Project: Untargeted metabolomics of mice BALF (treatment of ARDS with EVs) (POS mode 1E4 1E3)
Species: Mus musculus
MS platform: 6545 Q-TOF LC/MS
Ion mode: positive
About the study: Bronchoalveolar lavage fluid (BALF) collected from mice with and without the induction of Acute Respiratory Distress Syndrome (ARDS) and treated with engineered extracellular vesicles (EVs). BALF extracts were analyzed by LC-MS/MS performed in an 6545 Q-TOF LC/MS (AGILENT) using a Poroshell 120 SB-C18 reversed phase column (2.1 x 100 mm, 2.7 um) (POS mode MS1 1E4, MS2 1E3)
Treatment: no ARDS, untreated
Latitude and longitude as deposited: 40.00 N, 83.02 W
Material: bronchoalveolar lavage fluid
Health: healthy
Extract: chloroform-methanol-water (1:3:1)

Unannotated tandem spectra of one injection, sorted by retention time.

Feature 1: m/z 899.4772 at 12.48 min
```
[205.125, 1]
[867.492, 1]
[867.969, 1]
[872.430, 1]
[875.934, 1]
[876.474, 16]
[876.977, 6]
[877.471, 2]
[878.169, 1]
[889.970, 1]
[890.438, 1]
[892.466, 3]
[894.419, 1]
[897.492, 3]
[897.927, 3]
[899.475, 100]
```

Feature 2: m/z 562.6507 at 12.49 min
```
[133.085, 2]
[188.104, 2]
[221.140, 1]
[263.140, 2]
[320.183, 1]
[454.250, 2]
[463.280, 2]
[542.645, 1]
[542.985, 3]
[546.561, 1]
[556.005, 2]
[562.651, 100]
```

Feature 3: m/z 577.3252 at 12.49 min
```
[89.060, 3]
[133.088, 2]
[262.123, 1]
[263.133, 1]
[351.193, 2]
[512.955, 1]
[557.340, 1]
[557.698, 1]
[558.005, 1]
[571.995, 1]
[577.325, 100]
```

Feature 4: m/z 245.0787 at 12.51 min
```
[198.942, 100]
[201.063, 93]
[209.461, 12]
[227.041, 32]
```

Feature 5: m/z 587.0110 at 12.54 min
```
[89.059, 1]
[133.086, 1]
[166.092, 1]
[177.111, 1]
[199.120, 1]
[232.123, 1]
[254.139, 1]
[265.162, 1]
[276.150, 1]
[276.164, 1]
[287.167, 1]
[352.209, 1]
[376.237, 1]
[452.252, 1]
[557.331, 1]
[567.116, 1]
[571.294, 1]
[572.338, 1]
[577.817, 1]
[582.486, 1]
[584.715, 1]
[587.011, 100]
```

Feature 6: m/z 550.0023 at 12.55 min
```
[80.055, 2]
[87.046, 1]
[89.061, 2]
[117.092, 1]
[177.110, 1]
[179.126, 1]
[199.127, 4]
[221.141, 2]
[243.153, 4]
[265.163, 2]
[287.177, 1]
[287.684, 1]
[310.185, 1]
[353.211, 1]
[376.724, 1]
[419.749, 1]
[455.277, 1]
[485.289, 1]
[503.301, 1]
[503.904, 1]
[533.051, 1]
[550.001, 100]
```

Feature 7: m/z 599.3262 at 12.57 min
```
[133.087, 1]
[284.138, 2]
[360.718, 1]
[485.289, 1]
[579.672, 4]
[580.341, 1]
[583.953, 1]
[590.407, 1]
[599.329, 100]
```

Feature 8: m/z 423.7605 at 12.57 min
```
[80.053, 2]
[89.059, 2]
[124.080, 3]
[133.084, 3]
[155.101, 4]
[177.110, 8]
[199.125, 6]
[221.138, 2]
[235.813, 4]
[243.149, 7]
[265.164, 9]
[276.157, 2]
[279.838, 3]
[288.190, 2]
[294.845, 1]
[309.194, 2]
[323.865, 3]
[324.196, 3]
[367.893, 1]
[411.920, 1]
[422.108, 1]
[423.759, 100]
```

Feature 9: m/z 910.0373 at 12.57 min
```
[133.084, 1]
[144.074, 1]
[819.604, 1]
[879.518, 1]
[880.020, 1]
[908.481, 1]
[910.038, 100]
```

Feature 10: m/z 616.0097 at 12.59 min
```
[79.051, 1]
[87.042, 1]
[89.059, 4]
[111.042, 1]
[117.087, 1]
[133.055, 1]
[175.054, 1]
[195.058, 1]
[219.080, 1]
[406.716, 1]
[417.146, 1]
[571.281, 1]
[586.657, 1]
[601.329, 1]
[616.010, 100]
```

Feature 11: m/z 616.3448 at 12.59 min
```
[67.015, 1]
[73.066, 1]
[89.059, 1]
[133.084, 1]
[178.111, 1]
[199.112, 1]
[221.134, 1]
[446.249, 1]
[483.928, 1]
[507.582, 1]
[547.274, 1]
[586.986, 1]
[597.722, 1]
[601.333, 3]
[601.667, 1]
[616.341, 100]
```

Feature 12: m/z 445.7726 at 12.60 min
```
[89.059, 5]
[131.072, 2]
[133.085, 2]
[155.097, 1]
[177.113, 8]
[221.138, 6]
[243.150, 2]
[265.167, 17]
[268.160, 2]
[279.845, 2]
[287.176, 1]
[294.847, 4]
[309.204, 1]
[324.190, 1]
[338.876, 2]
[353.215, 2]
[353.282, 1]
[353.730, 1]
[368.889, 2]
[397.241, 2]
[398.001, 2]
[445.773, 100]
```

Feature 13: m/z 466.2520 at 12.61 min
```
[89.057, 1]
[161.117, 1]
[177.108, 1]
[210.116, 1]
[365.050, 1]
[430.384, 2]
[441.355, 1]
[451.260, 1]
[451.764, 2]
[455.238, 1]
[456.292, 1]
[459.073, 2]
[461.267, 1]
[461.517, 1]
[461.895, 2]
[462.011, 1]
[462.258, 1]
[462.283, 2]
[462.526, 1]
[462.759, 1]
[464.099, 1]
[466.252, 100]
```

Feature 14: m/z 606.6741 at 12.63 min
```
[177.112, 1]
[199.125, 2]
[221.139, 2]
[263.143, 1]
[481.744, 1]
[490.885, 1]
[512.952, 1]
[542.659, 1]
[587.346, 1]
[594.675, 2]
[603.752, 3]
[606.673, 100]
```

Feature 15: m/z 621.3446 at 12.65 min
```
[73.066, 2]
[143.058, 2]
[528.727, 1]
[557.342, 2]
[572.569, 2]
[599.656, 1]
[601.358, 4]
[601.394, 2]
[601.702, 1]
[602.021, 2]
[606.651, 4]
[606.712, 2]
[607.709, 1]
[614.971, 2]
[616.338, 1]
[616.376, 1]
[618.364, 2]
[621.348, 100]
```

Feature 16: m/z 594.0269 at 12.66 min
```
[73.064, 1]
[124.081, 1]
[133.088, 2]
[177.112, 1]
[199.122, 1]
[221.136, 3]
[243.142, 1]
[265.167, 1]
[309.186, 1]
[323.859, 1]
[331.204, 1]
[441.267, 1]
[463.276, 1]
[503.308, 1]
[507.801, 1]
[539.436, 1]
[559.007, 1]
[573.676, 1]
[579.345, 1]
[594.027, 100]
```

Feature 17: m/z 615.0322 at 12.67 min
```
[89.060, 3]
[133.086, 4]
[177.113, 2]
[210.117, 1]
[221.138, 7]
[226.810, 2]
[265.163, 1]
[298.165, 1]
[299.816, 1]
[320.177, 1]
[324.176, 1]
[397.244, 1]
[407.225, 2]
[465.264, 1]
[584.349, 1]
[594.033, 1]
[594.329, 1]
[594.361, 2]
[600.701, 3]
[608.689, 2]
[609.033, 4]
[615.032, 100]
```

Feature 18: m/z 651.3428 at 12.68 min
```
[83.050, 1]
[177.041, 2]
[225.144, 1]
[469.749, 1]
[472.761, 2]
[551.456, 2]
[595.878, 1]
[621.330, 1]
[627.880, 1]
[628.557, 1]
[629.677, 2]
[631.041, 1]
[631.364, 1]
[635.343, 1]
[636.012, 10]
[636.343, 11]
[636.668, 5]
[637.002, 2]
[640.669, 1]
[641.096, 3]
[649.637, 2]
[651.343, 100]
```

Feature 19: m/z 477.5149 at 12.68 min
```
[73.064, 1]
[177.107, 1]
[207.929, 1]
[219.112, 1]
[221.138, 2]
[233.783, 2]
[257.820, 2]
[361.077, 1]
[365.871, 1]
[374.227, 1]
[411.961, 2]
[462.513, 1]
[466.242, 1]
[466.512, 1]
[468.037, 2]
[468.286, 1]
[468.516, 2]
[473.015, 2]
[473.266, 6]
[473.525, 6]
[473.761, 4]
[477.517, 100]
```

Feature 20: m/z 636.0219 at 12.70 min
```
[89.059, 2]
[133.086, 2]
[142.093, 1]
[219.111, 2]
[221.138, 1]
[232.125, 2]
[298.160, 2]
[449.780, 1]
[523.089, 1]
[527.645, 1]
[557.339, 1]
[601.315, 1]
[614.667, 1]
[615.674, 2]
[616.027, 1]
[616.368, 2]
[616.413, 2]
[616.694, 2]
[621.327, 2]
[621.661, 2]
[627.091, 1]
[636.020, 100]
```

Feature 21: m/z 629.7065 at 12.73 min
```
[80.055, 1]
[87.046, 2]
[89.056, 1]
[133.086, 6]
[166.090, 2]
[177.114, 1]
[199.123, 3]
[219.121, 1]
[276.146, 2]
[298.173, 3]
[309.176, 3]
[315.200, 2]
[330.208, 1]
[498.299, 2]
[606.396, 1]
[614.003, 2]
[617.092, 1]
[623.362, 2]
[623.733, 1]
[624.021, 2]
[624.348, 2]
[629.707, 100]
```

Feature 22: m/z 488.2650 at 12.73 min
```
[221.135, 1]
[269.896, 1]
[289.150, 1]
[439.168, 1]
[472.755, 1]
[473.525, 3]
[473.776, 2]
[474.036, 2]
[477.236, 1]
[483.528, 2]
[484.022, 1]
[484.275, 3]
[484.525, 1]
[485.679, 2]
[488.265, 100]
```

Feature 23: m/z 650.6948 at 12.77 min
```
[73.064, 3]
[89.058, 2]
[365.863, 1]
[620.714, 3]
[622.035, 1]
[627.264, 2]
[629.014, 3]
[629.342, 5]
[630.574, 2]
[630.698, 3]
[631.032, 4]
[636.005, 3]
[636.336, 2]
[638.690, 1]
[639.022, 1]
[641.254, 3]
[644.364, 1]
[645.727, 2]
[646.422, 3]
[646.498, 1]
[648.252, 3]
[650.694, 100]
```

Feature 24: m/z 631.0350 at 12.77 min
```
[89.061, 2]
[133.086, 2]
[177.109, 1]
[188.102, 2]
[243.153, 2]
[277.151, 1]
[283.176, 1]
[301.842, 1]
[408.228, 1]
[477.939, 2]
[550.899, 1]
[616.092, 1]
[621.985, 1]
[624.692, 2]
[631.034, 100]
```

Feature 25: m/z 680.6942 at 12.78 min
```
[67.055, 4]
[81.033, 5]
[89.059, 4]
[95.051, 3]
[97.064, 4]
[189.042, 4]
[233.069, 14]
[277.098, 8]
[577.638, 3]
[592.654, 4]
[635.803, 3]
[635.996, 4]
[636.676, 3]
[645.018, 3]
[650.683, 19]
[651.017, 8]
[659.029, 5]
[659.370, 3]
[665.358, 98]
[665.692, 100]
[666.026, 54]
[674.368, 4]
```

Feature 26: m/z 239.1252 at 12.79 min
```
[71.993, 100]
[84.958, 29]
[105.032, 66]
[109.064, 10]
[191.087, 14]
[207.090, 40]
[221.102, 92]
[221.166, 5]
```

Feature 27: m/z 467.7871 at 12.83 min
```
[89.060, 6]
[115.074, 2]
[133.084, 6]
[161.117, 4]
[177.108, 5]
[199.123, 5]
[221.139, 3]
[243.149, 9]
[265.164, 5]
[279.841, 5]
[320.198, 3]
[323.870, 5]
[338.877, 5]
[339.208, 5]
[341.392, 1]
[367.892, 2]
[419.252, 2]
[455.943, 3]
[456.146, 3]
[457.862, 1]
[459.258, 1]
[467.784, 100]
```

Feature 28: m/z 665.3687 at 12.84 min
```
[89.058, 1]
[144.072, 1]
[210.111, 3]
[287.170, 4]
[353.212, 2]
[403.243, 1]
[498.293, 2]
[601.004, 2]
[615.795, 5]
[617.347, 1]
[627.473, 2]
[644.018, 2]
[645.046, 3]
[645.373, 2]
[650.680, 10]
[651.014, 2]
[651.037, 2]
[652.682, 1]
[653.073, 1]
[663.713, 5]
[665.367, 100]
```

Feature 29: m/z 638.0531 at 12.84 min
```
[102.066, 2]
[117.089, 1]
[133.087, 1]
[199.121, 1]
[254.144, 1]
[265.158, 1]
[287.174, 1]
[429.523, 1]
[441.256, 2]
[463.282, 2]
[485.298, 1]
[507.306, 1]
[529.316, 1]
[551.356, 1]
[559.004, 1]
[573.679, 1]
[573.838, 1]
[594.025, 1]
[610.182, 1]
[638.052, 100]
```

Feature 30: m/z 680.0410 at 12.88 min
```
[89.060, 4]
[131.071, 3]
[133.086, 3]
[175.148, 1]
[177.107, 3]
[190.117, 1]
[233.063, 2]
[504.800, 4]
[578.082, 3]
[658.372, 3]
[660.398, 3]
[660.690, 2]
[665.363, 5]
[665.731, 3]
[674.066, 1]
[675.021, 4]
[676.065, 1]
[676.557, 4]
[677.986, 3]
[678.081, 6]
[678.389, 2]
[680.043, 100]
```
